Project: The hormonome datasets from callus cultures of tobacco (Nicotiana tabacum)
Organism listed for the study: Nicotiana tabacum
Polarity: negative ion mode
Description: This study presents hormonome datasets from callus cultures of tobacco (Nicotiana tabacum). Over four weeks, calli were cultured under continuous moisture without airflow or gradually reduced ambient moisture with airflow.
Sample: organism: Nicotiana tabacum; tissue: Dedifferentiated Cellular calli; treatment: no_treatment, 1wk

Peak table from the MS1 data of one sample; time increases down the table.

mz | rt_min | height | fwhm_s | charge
263.069 | 13.10 | 1.4e3 | 4 | -
263.129 | 13.13 | 6.3e5 | 5 | -
269.175 | 13.13 | 1.2e4 | 6 | -
269.025 | 13.15 | 3.1e3 | 6 | -
269.077 | 13.15 | 2.8e3 | 4 | -
269.118 | 13.15 | 2.6e3 | 4 | -
263.041 | 13.16 | 4.2e3 | 8 | -
269.046 | 13.18 | 2.9e3 | 5 | -
269.249 | 13.18 | 1.2e3 | 2 | -
263.077 | 13.21 | 2.6e4 | 6 | -
263.105 | 13.22 | 3.7e3 | 13 | -
269.067 | 13.24 | 1.7e3 | 10 | -
263.035 | 13.25 | 2.4e3 | 8 | -
269.249 | 13.29 | 1.4e3 | 5 | -
262.993 | 13.29 | 1.4e3 | 5 | -
268.999 | 13.30 | 6.0e4 | 5 | -
269.139 | 13.34 | 1.5e5 | 8 | -
263.069 | 13.40 | 1.8e3 | 13 | -
269.176 | 13.41 | 1.6e4 | 8 | -
269.159 | 13.41 | 4.3e3 | 5 | -
262.976 | 13.42 | 1.4e3 | 2 | -
269.082 | 13.45 | 1.4e3 | 5 | -
269.067 | 13.50 | 2.2e3 | 18 | -
262.993 | 13.51 | 1.2e3 | 2 | -
263.041 | 13.53 | 1.9e3 | 14 | -
263.140 | 13.54 | 1.3e3 | 2 | -
268.999 | 13.55 | 2.9e4 | 5 | -
263.069 | 13.56 | 1.9e3 | 5 | -
269.006 | 13.58 | 1.4e3 | 2 | -
263.129 | 13.62 | 1.0e4 | 17 | -
269.082 | 13.63 | 2.3e3 | 17 | -
263.113 | 13.65 | 3.1e3 | 26 | -
263.140 | 13.66 | 9.1e2 | 2 | -
262.935 | 13.67 | 1.5e3 | 3 | -
263.105 | 13.68 | 3.4e3 | 12 | -
263.035 | 13.68 | 2.1e3 | 18 | -
269.249 | 13.69 | 1.4e3 | 5 | -
269.115 | 13.70 | 1.3e3 | 5 | -
263.077 | 13.74 | 1.2e5 | 5 | -
269.067 | 13.75 | 1.9e3 | 2 | -
268.998 | 13.80 | 2.2e3 | 5 | -
269.067 | 13.80 | 1.3e3 | 4 | -
262.934 | 13.81 | 1.4e3 | 4 | -
269.249 | 13.85 | 1.1e3 | 2 | -
263.140 | 13.86 | 1.9e3 | 14 | -
269.082 | 13.86 | 4.9e3 | 6 | -
262.934 | 13.88 | 1.0e3 | 3 | -
269.035 | 13.90 | 2.5e3 | 3 | -
263.093 | 13.95 | 2.1e4 | 18 | -
269.139 | 13.98 | 4.3e5 | 5 | -
263.150 | 13.99 | 1.4e4 | 5 | -
263.105 | 13.99 | 5.4e3 | 7 | -
263.165 | 14.00 | 2.4e3 | 6 | -
269.059 | 14.01 | 2.9e3 | 6 | -
263.041 | 14.02 | 2.1e3 | 14 | -
262.935 | 14.06 | 1.5e3 | 10 | -
269.067 | 14.06 | 1.7e3 | 14 | -
263.069 | 14.08 | 1.3e3 | 11 | -
268.999 | 14.10 | 1.2e4 | 5 | -
269.249 | 14.11 | 1.6e3 | 3 | -
263.056 | 14.14 | 2.5e3 | 17 | -
269.067 | 14.15 | 1.5e3 | 3 | -
263.035 | 14.16 | 1.9e3 | 12 | -
262.935 | 14.18 | 1.3e3 | 12 | -
263.041 | 14.24 | 1.9e3 | 8 | -
268.980 | 14.24 | 1.6e3 | 3 | -
269.176 | 14.27 | 1.8e5 | 6 | -
263.035 | 14.29 | 1.8e3 | 6 | -
269.129 | 14.30 | 1.3e3 | 4 | -
269.067 | 14.31 | 1.9e3 | 5 | -
269.059 | 14.31 | 6.3e2 | 2 | -
269.088 | 14.34 | 1.2e4 | 75 | -
263.041 | 14.36 | 1.7e3 | 8 | -
269.082 | 14.36 | 2.2e3 | 5 | -
269.017 | 14.36 | 1.9e3 | 5 | -
262.993 | 14.38 | 1.3e3 | 4 | -
263.006 | 14.44 | 2.8e4 | 5 | -
269.006 | 14.44 | 1.4e3 | 3 | -
268.999 | 14.45 | 2.8e3 | 6 | -
269.249 | 14.45 | 1.1e3 | 5 | -
269.059 | 14.46 | 1.1e3 | 3 | -
209.061 | 14.53 | 1.2e3 | 4 | -
209.021 | 14.54 | 8.0e2 | 2 | -
214.072 | 14.54 | 1.0e3 | 3 | -
214.003 | 14.56 | 1.5e3 | 4 | -
209.013 | 14.56 | 1.3e3 | 16 | -
209.056 | 14.56 | 1.3e3 | 4 | -
209.005 | 14.59 | 6.5e3 | 149 | -
209.094 | 14.61 | 6.9e3 | 149 | -
208.985 | 14.63 | 1.8e3 | 6 | -
214.117 | 14.63 | 4.3e4 | 6 | -
209.155 | 14.64 | 1.1e3 | 2 | -
209.056 | 14.66 | 1.2e3 | 6 | -
214.145 | 14.69 | 5.3e4 | 7 | -
209.082 | 14.72 | 2.4e4 | 11 | -
209.067 | 14.75 | 1.1e4 | 146 | -
214.153 | 14.78 | 1.5e3 | 5 | -
214.109 | 14.78 | 3.3e3 | 8 | -
209.021 | 14.79 | 1.2e3 | 9 | -
214.072 | 14.81 | 7.9e2 | 3 | -
209.155 | 14.85 | 1.0e3 | 2 | -
214.051 | 14.86 | 6.4e2 | 2 | -
209.013 | 14.87 | 1.3e3 | 5 | -
214.081 | 14.90 | 8.7e2 | 3 | -
209.101 | 14.91 | 2.6e3 | 6 | -
209.056 | 14.91 | 1.6e3 | 5 | -
209.101 | 14.96 | 1.4e3 | 3 | -
209.061 | 14.97 | 1.3e3 | 2 | -
213.952 | 14.97 | 8.7e2 | 3 | -
208.985 | 15.01 | 2.0e3 | 32 | -
214.063 | 15.02 | 1.7e3 | 3 | -
214.039 | 15.04 | 1.5e3 | 5 | -
214.109 | 15.06 | 1.3e3 | 4 | -
214.044 | 15.06 | 9.9e2 | 2 | -
214.088 | 15.06 | 6.7e2 | 2 | -
214.063 | 15.08 | 1.5e3 | 4 | -
209.082 | 15.10 | 2.4e4 | 10 | -
209.013 | 15.16 | 1.6e3 | 9 | -
214.117 | 15.17 | 1.9e4 | 6 | -
214.149 | 15.20 | 9.3e5 | 6 | -
209.119 | 15.24 | 2.3e4 | 9 | -
209.057 | 15.31 | 1.4e3 | 13 | -
209.155 | 15.32 | 2.7e3 | 8 | -
214.081 | 15.39 | 1.1e3 | 3 | -
214.088 | 15.42 | 8.8e3 | 6 | -
209.013 | 15.43 | 1.5e3 | 8 | -
214.150 | 15.44 | 3.2e4 | 6 | -
209.013 | 15.49 | 1.5e3 | 5 | -
214.145 | 15.56 | 1.7e3 | 5 | -
209.013 | 15.61 | 1.3e3 | 3 | -
214.080 | 15.61 | 9.1e2 | 3 | -
209.059 | 15.63 | 3.8e3 | 4 | -
209.013 | 15.70 | 1.4e3 | 3 | -
214.109 | 15.71 | 1.2e3 | 3 | -
214.080 | 15.73 | 1.1e3 | 5 | -
209.155 | 15.76 | 9.9e2 | 4 | -
214.150 | 15.77 | 1.0e3 | 2 | -
214.154 | 15.78 | 1.1e3 | 4 | -
209.155 | 15.83 | 1.0e3 | 3 | -
209.013 | 15.84 | 1.4e3 | 4 | -
214.063 | 15.92 | 1.4e3 | 18 | -
209.101 | 15.92 | 1.5e4 | 7 | -
214.109 | 15.99 | 1.7e3 | 6 | -
214.003 | 16.05 | 1.7e3 | 25 | -
209.013 | 16.07 | 1.2e3 | 3 | -
209.072 | 16.11 | 3.9e3 | 6 | -
209.082 | 16.14 | 2.8e5 | 7 | -
214.109 | 16.14 | 1.3e3 | 7 | -
209.101 | 16.15 | 7.0e4 | 7 | -
214.036 | 16.16 | 1.3e3 | 4 | -
214.063 | 16.24 | 1.6e3 | 14 | -
214.080 | 16.29 | 8.5e2 | 4 | -
209.057 | 16.30 | 1.5e3 | 5 | -
209.013 | 16.33 | 1.5e3 | 10 | -
209.101 | 16.36 | 8.5e2 | 4 | -
214.109 | 16.37 | 1.8e3 | 11 | -
214.153 | 16.42 | 1.9e3 | 14 | -
214.063 | 16.42 | 1.5e3 | 5 | -
209.013 | 16.43 | 1.7e3 | 3 | -
209.009 | 16.45 | 3.8e3 | 149 | -
214.145 | 16.47 | 4.6e3 | 14 | -
214.109 | 16.49 | 1.4e3 | 2 | -
209.155 | 16.49 | 3.2e3 | 11 | -
209.021 | 16.52 | 1.1e3 | 5 | -
209.013 | 16.57 | 1.7e3 | 2 | -
208.936 | 16.59 | 6.0e2 | 2 | -
214.109 | 16.60 | 1.0e3 | 3 | -
209.057 | 16.64 | 2.1e3 | 5 | -
209.155 | 16.65 | 1.1e3 | 4 | -
209.021 | 16.65 | 8.4e2 | 3 | -
209.101 | 16.66 | 7.8e2 | 3 | -
209.014 | 16.68 | 1.3e3 | 6 | -
214.153 | 16.69 | 3.0e3 | 8 | -
214.063 | 16.70 | 1.8e3 | 9 | -
209.021 | 16.73 | 1.2e3 | 4 | -
209.046 | 16.74 | 7.8e3 | 149 | -
208.985 | 16.75 | 2.2e3 | 16 | -
214.072 | 16.75 | 1.5e3 | 3 | -
214.109 | 16.79 | 1.2e3 | 3 | -
209.155 | 16.84 | 1.4e3 | 6 | -
213.952 | 16.84 | 7.9e2 | 4 | -
214.036 | 16.85 | 7.2e2 | 2 | -
208.940 | 16.90 | 4.1e3 | 105 | -
209.155 | 16.90 | 1.6e3 | 3 | -
209.021 | 16.92 | 1.4e3 | 6 | -
209.013 | 16.93 | 1.4e3 | 9 | -
214.003 | 16.95 | 1.7e3 | 7 | -
209.155 | 16.96 | 1.1e3 | 3 | -
208.985 | 16.97 | 2.0e3 | 11 | -
214.036 | 16.99 | 8.8e2 | 2 | -
333.137 | 17.03 | 8.3e3 | 4 | -
333.219 | 17.04 | 1.5e3 | 3 | -
331.071 | 17.05 | 2.2e3 | 5 | -
333.229 | 17.05 | 2.6e3 | 4 | -
333.120 | 17.06 | 2.3e3 | 4 | -
331.204 | 17.07 | 2.0e3 | 16 | -
333.156 | 17.08 | 4.0e3 | 6 | -
331.119 | 17.08 | 7.0e3 | 7 | -
331.167 | 17.09 | 2.2e3 | 3 | -
333.023 | 17.12 | 1.9e3 | 5 | -
331.187 | 17.12 | 1.8e3 | 3 | -
333.182 | 17.15 | 3.0e3 | 7 | -
330.984 | 17.16 | 2.0e3 | 7 | -
333.151 | 17.18 | 2.2e4 | 5 | -
331.141 | 17.19 | 1.5e4 | 9 | -
333.229 | 17.21 | 1.5e3 | 4 | -
333.023 | 17.22 | 2.0e3 | 2 | -
331.119 | 17.26 | 1.0e4 | 7 | -
331.250 | 17.27 | 1.4e4 | 5 | -
333.147 | 17.30 | 1.7e3 | 3 | -
331.131 | 17.31 | 4.9e3 | 7 | -
333.229 | 17.33 | 2.5e3 | 6 | -
333.192 | 17.39 | 2.7e4 | 8 | -
331.203 | 17.41 | 3.2e3 | 12 | -
333.120 | 17.43 | 2.5e3 | 4 | -
333.111 | 17.43 | 1.6e3 | 3 | -
331.167 | 17.44 | 2.1e3 | 4 | -
333.022 | 17.44 | 1.3e3 | 2 | -
333.229 | 17.45 | 2.1e3 | 3 | -
333.031 | 17.47 | 8.5e3 | 7 | -
333.156 | 17.49 | 4.8e3 | 30 | -
333.022 | 17.49 | 1.3e3 | 4 | -
331.240 | 17.52 | 6.2e5 | 6 | -
333.245 | 17.52 | 5.3e3 | 6 | -
333.120 | 17.52 | 2.8e3 | 21 | -
333.147 | 17.56 | 1.6e3 | 3 | -
331.167 | 17.56 | 1.8e3 | 6 | -
331.192 | 17.58 | 5.8e3 | 6 | -
331.131 | 17.59 | 1.5e3 | 3 | -
333.229 | 17.59 | 2.6e3 | 9 | -
333.110 | 17.60 | 2.5e3 | 11 | -
333.023 | 17.61 | 2.1e3 | 3 | -
333.182 | 17.61 | 1.5e3 | 4 | -
333.245 | 17.68 | 2.3e3 | 4 | -
331.240 | 17.70 | 1.9e5 | 5 | -
331.131 | 17.73 | 1.7e3 | 4 | -
333.147 | 17.75 | 1.7e3 | 2 | -
330.984 | 17.78 | 1.4e3 | 3 | -
333.229 | 17.79 | 2.7e3 | 8 | -
333.022 | 17.80 | 2.1e3 | 3 | -
331.192 | 17.81 | 1.8e3 | 4 | -
333.111 | 17.85 | 1.2e3 | 3 | -
331.191 | 17.85 | 1.7e3 | 3 | -
333.120 | 17.86 | 2.4e3 | 9 | -
330.984 | 17.88 | 1.6e3 | 5 | -
333.182 | 17.90 | 2.0e3 | 16 | -
331.177 | 17.90 | 7.3e4 | 15 | -
333.022 | 17.91 | 2.0e3 | 3 | -
333.111 | 17.93 | 1.5e3 | 2 | -
331.070 | 17.95 | 3.2e3 | 4 | -
333.168 | 18.02 | 2.2e6 | 6 | -
331.104 | 18.04 | 3.4e3 | 17 | -
331.095 | 18.08 | 1.6e3 | 5 | -
333.023 | 18.13 | 1.8e3 | 3 | -
331.167 | 18.14 | 1.7e3 | 6 | -
333.119 | 18.15 | 2.7e3 | 3 | -
331.000 | 18.16 | 1.3e4 | 89 | -
333.099 | 18.17 | 1.5e3 | 4 | -
331.249 | 18.20 | 1.2e4 | 8 | -
330.984 | 18.20 | 1.6e3 | 11 | -
333.022 | 18.21 | 1.8e3 | 3 | -
333.135 | 18.22 | 6.6e3 | 27 | -
333.284 | 18.22 | 2.7e3 | 6 | -
331.051 | 18.27 | 2.0e3 | 2 | -
333.147 | 18.27 | 1.6e3 | 4 | -
333.075 | 18.29 | 3.3e3 | 8 | -
331.152 | 18.29 | 1.9e5 | 6 | -
331.176 | 18.29 | 5.4e4 | 10 | -
333.157 | 18.30 | 8.2e3 | 8 | -
333.182 | 18.37 | 1.3e3 | 3 | -
333.023 | 18.38 | 2.6e3 | 2 | -
333.229 | 18.41 | 4.7e3 | 9 | -
333.120 | 18.41 | 2.3e3 | 10 | -
331.192 | 18.43 | 2.8e3 | 7 | -
331.203 | 18.43 | 2.1e3 | 16 | -
330.984 | 18.44 | 1.6e3 | 4 | -
333.192 | 18.45 | 2.7e4 | 6 | -
322.151 | 18.55 | 2.4e3 | 4 | -
322.166 | 18.55 | 1.7e3 | 3 | -
328.222 | 18.58 | 1.4e5 | 6 | -
328.185 | 18.61 | 9.2e3 | 18 | -
328.120 | 18.63 | 1.2e3 | 4 | -
328.148 | 18.66 | 2.5e3 | 11 | -
328.177 | 18.69 | 1.1e4 | 7 | -
328.168 | 18.76 | 1.5e3 | 3 | -
328.120 | 18.77 | 2.3e3 | 2 | -
328.139 | 18.82 | 8.0e3 | 6 | -
328.118 | 18.85 | 1.7e3 | 2 | -
328.223 | 18.87 | 5.2e5 | 6 | -
322.203 | 18.92 | 1.7e3 | 3 | -
328.167 | 18.96 | 1.5e3 | 3 | -
322.188 | 18.96 | 2.0e3 | 5 | -
328.149 | 18.96 | 2.7e3 | 7 | -
322.166 | 19.00 | 3.1e3 | 10 | -
322.203 | 19.02 | 3.1e3 | 7 | -
328.149 | 19.08 | 3.0e3 | 7 | -
328.090 | 19.10 | 1.5e3 | 2 | -
328.177 | 19.16 | 1.7e3 | 3 | -
328.130 | 19.20 | 5.0e3 | 6 | -
322.138 | 19.24 | 1.3e3 | 3 | -
328.177 | 19.27 | 2.0e3 | 4 | -
322.094 | 19.28 | 1.9e3 | 3 | -
328.139 | 19.32 | 3.8e3 | 11 | -
322.211 | 19.38 | 1.6e3 | 9 | -
328.213 | 19.39 | 1.6e3 | 3 | -
328.177 | 19.40 | 2.7e3 | 5 | -
328.112 | 19.45 | 1.8e3 | 4 | -
328.167 | 19.46 | 1.6e3 | 3 | -
322.166 | 19.51 | 2.8e3 | 16 | -
322.175 | 19.52 | 6.1e3 | 12 | -
322.107 | 19.53 | 2.1e3 | 6 | -
328.223 | 19.56 | 4.5e6 | 7 | -
322.203 | 19.57 | 5.5e4 | 7 | -
328.185 | 19.59 | 1.3e4 | 12 | -
322.115 | 19.60 | 9.2e2 | 2 | -
322.212 | 19.65 | 1.1e3 | 2 | -
328.177 | 19.70 | 1.8e3 | 9 | -
328.168 | 19.72 | 1.4e3 | 4 | -
328.112 | 19.86 | 1.7e3 | 2 | -
328.140 | 19.94 | 1.8e3 | 4 | -
328.089 | 19.97 | 1.5e3 | 4 | -
322.211 | 19.98 | 4.3e3 | 8 | -
322.188 | 20.00 | 2.8e3 | 7 | -
328.177 | 20.00 | 2.3e3 | 3 | -
322.203 | 20.04 | 1.9e3 | 9 | -
322.136 | 20.07 | 3.4e4 | 8 | -
328.213 | 20.07 | 1.9e3 | 18 | -
328.149 | 20.08 | 3.5e3 | 7 | -
322.148 | 20.11 | 1.1e3 | 2 | -
328.140 | 20.21 | 3.3e3 | 14 | -
322.203 | 20.27 | 1.5e3 | 3 | -
322.212 | 20.27 | 1.3e3 | 5 | -
328.176 | 20.28 | 1.4e3 | 3 | -
328.140 | 20.34 | 1.9e3 | 3 | -
328.113 | 20.42 | 1.5e3 | 3 | -
